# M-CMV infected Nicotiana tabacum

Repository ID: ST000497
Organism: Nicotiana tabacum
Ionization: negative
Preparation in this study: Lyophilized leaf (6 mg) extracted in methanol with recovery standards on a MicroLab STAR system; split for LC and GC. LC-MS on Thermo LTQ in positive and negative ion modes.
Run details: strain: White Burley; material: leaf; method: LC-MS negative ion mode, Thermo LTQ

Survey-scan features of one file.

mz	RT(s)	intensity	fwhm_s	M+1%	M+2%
854.3	336	3.8e3	6	-	-
908.0	336	3.1e3	4	-	-
384.8	336	3.0e3	4	-	-
465.5	336	2.9e3	5	-	-
162.1	336	2.8e3	6	-	-
867.2	336	2.5e3	3	-	-
829.3	336	2.3e3	13	-	-
700.6	336	2.1e3	7	-	-
771.6	336	2.0e3	3	-	-
249.3	336	1.7e3	4	-	-
901.6	336	1.6e3	5	-	-
607.7	336	6.2e3	9	-	-
690.8	336	4.5e3	11	-	-
732.8	336	4.4e3	4	-	-
680.0	336	3.6e3	7	-	-
679.0	336	3.2e3	6	-	-
780.8	336	2.9e3	3	-	-
697.5	336	2.5e3	5	-	-
801.9	336	2.0e3	4	-	-
753.7	336	1.6e3	7	-	-
749.7	337	2.8e3	4	-	-
711.6	337	2.5e3	5	49	-
391.3	337	1.8e3	8	-	-
376.3	337	1.6e3	13	-	-
139.2	337	1.5e3	4	-	-
658.4	337	5.6e3	4	-	-
618.1	337	4.9e3	7	-	-
677.8	337	3.4e3	8	-	-
809.5	337	2.2e3	5	-	-
823.6	337	1.9e3	5	-	-
756.6	337	1.3e3	4	-	-
688.8	338	3.7e3	5	-	-
507.8	338	3.7e3	6	-	-
681.9	338	3.2e3	4	-	-
298.4	338	2.8e3	10	-	-
691.9	338	2.7e3	4	-	-
896.3	338	2.6e3	4	-	-
733.7	338	2.5e3	2	-	-
494.7	338	2.4e3	4	-	-
189.1	338	1.9e3	49	-	-
